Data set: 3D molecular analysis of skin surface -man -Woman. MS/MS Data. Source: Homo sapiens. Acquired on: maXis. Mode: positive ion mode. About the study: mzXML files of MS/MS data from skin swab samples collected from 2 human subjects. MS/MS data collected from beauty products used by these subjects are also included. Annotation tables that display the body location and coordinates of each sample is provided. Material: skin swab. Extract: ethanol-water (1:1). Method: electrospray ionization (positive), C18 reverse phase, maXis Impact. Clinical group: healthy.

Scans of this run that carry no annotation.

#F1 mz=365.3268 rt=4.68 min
No.,mz,RelativeIntensity
1,179.109,52.2
2,206.041,57.6
3,240.245,55.0
4,241.100,50.4
5,249.110,59.4
6,262.217,100.0
7,307.269,83.8
8,310.818,51.3
9,319.146,47.7
10,363.213,71.1

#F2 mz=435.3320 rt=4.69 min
No.,mz,RelativeIntensity
1,162.099,78.7
2,164.074,64.0
3,237.110,64.0
4,245.137,94.7
5,306.144,73.4
6,364.126,80.0
7,364.206,65.4
8,433.205,77.4
9,433.235,100.0
10,433.730,70.7

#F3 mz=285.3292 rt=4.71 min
No.,mz,RelativeIntensity
1,109.069,19.3
2,123.015,19.6
3,125.098,18.9
4,131.103,22.2
5,152.115,17.0
6,157.066,18.9
7,184.838,22.2
8,228.098,19.3
9,240.230,100.0
10,240.874,17.4

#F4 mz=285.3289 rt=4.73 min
No.,mz,RelativeIntensity
1,111.994,14.2
2,137.094,15.4
3,172.108,16.6
4,211.131,15.1
5,215.103,17.2
6,226.223,14.2
7,240.231,100.0
8,241.231,28.2
9,243.218,14.8
10,274.130,19.3

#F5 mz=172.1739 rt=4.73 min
No.,mz,RelativeIntensity
1,89.939,68.7
2,109.105,85.9
3,110.975,59.4
4,116.019,84.4
5,128.105,79.7
6,133.058,100.0
7,139.016,65.6
8,142.126,64.1
9,157.074,76.5
10,170.158,75.0

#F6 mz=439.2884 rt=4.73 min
No.,mz,RelativeIntensity
1,81.928,84.1
2,109.099,87.3
3,125.045,90.5
4,135.118,81.0
5,226.891,84.1
6,253.077,87.3
7,330.150,100.0
8,350.077,85.7
9,370.205,87.3
10,437.247,81.0

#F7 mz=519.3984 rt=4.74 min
No.,mz,RelativeIntensity
1,127.067,40.4
2,199.125,41.2
3,227.137,40.4
4,239.108,41.9
5,276.170,44.9
6,276.206,43.4
7,372.164,41.2
8,399.369,47.1
9,517.313,100.0
10,517.832,41.2

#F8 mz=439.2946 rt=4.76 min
No.,mz,RelativeIntensity
1,130.070,85.7
2,171.099,100.0
3,239.086,85.7
4,265.134,92.9
5,331.160,78.6
6,374.922,89.3
7,378.979,76.8
8,423.313,84.0
9,436.280,76.8
10,437.249,76.8

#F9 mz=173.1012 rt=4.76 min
No.,mz,RelativeIntensity
1,93.070,86.2
2,127.112,67.2
3,154.966,53.4
4,158.000,100.0
5,158.080,96.5

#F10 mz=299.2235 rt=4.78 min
No.,mz,RelativeIntensity
1,111.126,44.7
2,186.914,48.3
3,201.959,41.2
4,204.083,53.5
5,227.200,41.2
6,240.230,100.0
7,240.260,43.9
8,241.234,40.4
9,249.072,43.0
10,266.256,40.4

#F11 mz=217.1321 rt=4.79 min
No.,mz,RelativeIntensity
1,95.084,80.4
2,146.051,100.0
3,155.110,75.0
4,174.986,67.9
5,184.070,83.9
6,215.179,94.7

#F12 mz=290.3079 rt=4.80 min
No.,mz,RelativeIntensity
1,106.085,15.3
2,160.135,29.9
3,177.128,13.0
4,211.212,12.6
5,226.253,20.2
6,227.086,12.8
7,254.245,41.1
8,272.257,63.8
9,273.258,14.8
10,288.288,100.0

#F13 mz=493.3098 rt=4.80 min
No.,mz,RelativeIntensity
1,144.073,76.0
2,243.162,84.5
3,295.079,66.2
4,351.214,74.7
5,373.228,80.3
6,383.670,66.2
7,395.283,67.6
8,439.178,69.0
9,491.261,74.7
10,491.306,100.0

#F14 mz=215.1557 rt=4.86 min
No.,mz,RelativeIntensity
1,103.075,87.1
2,105.054,100.0
3,111.042,75.9
4,154.050,66.7
5,173.104,68.5
6,174.116,74.1
7,174.989,77.8
8,185.084,33.3
9,195.143,98.1
10,206.067,79.6

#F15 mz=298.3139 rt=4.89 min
No.,mz,RelativeIntensity
1,89.884,12.4
2,117.018,11.7
3,139.115,11.7
4,257.246,12.4
5,258.117,13.1
6,264.108,12.2
7,266.075,12.6
8,269.135,11.9
9,280.262,100.0
10,281.265,15.2

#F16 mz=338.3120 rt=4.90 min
No.,mz,RelativeIntensity
1,119.909,84.4
2,151.003,81.3
3,217.104,93.8
4,244.992,75.0
5,260.100,100.0
6,295.141,73.4
7,305.213,76.6
8,308.143,70.3
9,336.141,93.8
10,336.684,79.7

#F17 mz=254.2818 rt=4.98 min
No.,mz,RelativeIntensity
1,107.050,96.3
2,112.028,92.6
3,121.101,87.1
4,157.104,88.9
5,162.044,96.3
6,163.076,74.1
7,187.014,77.8
8,195.057,100.0
9,221.092,98.2
10,236.236,92.6

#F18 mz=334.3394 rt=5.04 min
No.,mz,RelativeIntensity
1,155.110,55.3
2,193.097,60.6
3,237.155,57.4
4,251.948,61.7
5,277.173,52.1
6,298.270,67.0
7,304.160,63.8
8,313.110,58.5
9,316.282,100.0
10,332.172,52.1

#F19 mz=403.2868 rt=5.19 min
No.,mz,RelativeIntensity
1,131.069,46.9
2,153.903,65.3
3,171.138,57.1
4,237.112,47.9
5,301.168,45.9
6,344.178,67.3
7,358.709,53.0
8,387.092,46.9
9,388.703,61.2
10,401.723,100.0

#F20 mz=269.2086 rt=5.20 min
No.,mz,RelativeIntensity
1,86.014,54.3
2,95.087,49.5
3,96.058,48.6
4,169.046,50.5
5,175.107,46.7
6,184.992,46.7
7,207.174,44.8
8,219.105,52.4
9,267.152,100.0
10,267.208,48.6

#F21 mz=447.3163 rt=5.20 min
No.,mz,RelativeIntensity
1,171.137,100.0
2,233.193,37.2
3,245.093,38.0
4,265.250,38.8
5,269.111,45.0
6,347.779,41.9
7,400.180,44.2
8,430.124,46.5
9,436.288,45.0
10,445.733,79.9

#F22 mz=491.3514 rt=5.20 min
No.,mz,RelativeIntensity
1,107.966,42.8
2,133.097,46.0
3,171.146,38.9
4,174.071,53.2
5,183.091,49.2
6,398.069,42.1
7,457.369,38.9
8,458.763,43.7
9,473.855,39.7
10,489.264,100.0

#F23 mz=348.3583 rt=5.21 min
No.,mz,RelativeIntensity
1,93.066,80.4
2,112.986,98.2
3,124.851,83.9
4,177.006,87.5
5,204.038,87.5
6,263.148,89.3
7,269.082,85.8
8,282.191,100.0
9,287.127,87.5
10,318.076,85.8

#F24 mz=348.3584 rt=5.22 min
No.,mz,RelativeIntensity
1,182.002,72.1
2,226.133,62.8
3,297.206,58.1
4,301.178,61.6
5,303.164,58.1
6,304.145,59.3
7,307.134,68.6
8,312.287,97.7
9,325.143,67.5
10,330.295,100.0

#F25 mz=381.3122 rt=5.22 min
No.,mz,RelativeIntensity
1,171.133,100.0
2,235.090,55.0
3,259.198,56.2
4,280.256,55.0
5,307.162,57.5
6,330.244,53.7
7,335.279,51.2
8,352.195,85.0
9,359.191,56.2
10,365.262,58.7

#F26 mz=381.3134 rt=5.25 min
No.,mz,RelativeIntensity
1,178.997,91.8
2,236.123,72.2
3,251.077,77.1
4,296.922,82.0
5,303.098,93.5
6,335.156,93.5
7,343.127,78.7
8,347.220,72.2
9,379.207,72.2
10,379.311,100.0

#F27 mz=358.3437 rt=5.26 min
No.,mz,RelativeIntensity
1,123.112,56.9
2,175.108,48.4
3,223.133,48.4
4,226.214,48.4
5,299.224,100.0
6,310.983,61.1
7,313.131,45.3
8,326.666,60.0
9,337.104,47.4
10,356.214,47.4

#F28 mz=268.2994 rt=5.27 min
No.,mz,RelativeIntensity
1,123.114,96.9
2,131.000,70.8
3,133.097,70.8
4,163.086,70.8
5,205.142,75.4
6,231.147,78.4
7,239.056,100.0
8,239.253,75.4
9,259.134,84.6
10,266.191,76.9

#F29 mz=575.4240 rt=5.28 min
No.,mz,RelativeIntensity
1,199.169,69.5
2,227.123,43.5
3,245.135,80.9
4,293.210,100.0
5,385.264,45.0
6,387.240,79.4
7,439.270,42.7
8,455.257,55.7
9,478.142,43.5
10,573.343,69.5

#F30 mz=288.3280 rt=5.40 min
No.,mz,RelativeIntensity
1,109.100,8.0
2,121.163,8.5
3,151.035,8.2
4,226.252,7.9
5,240.269,8.3
6,241.267,9.9
7,252.268,16.5
8,268.263,14.2
9,270.278,100.0
10,271.280,22.5
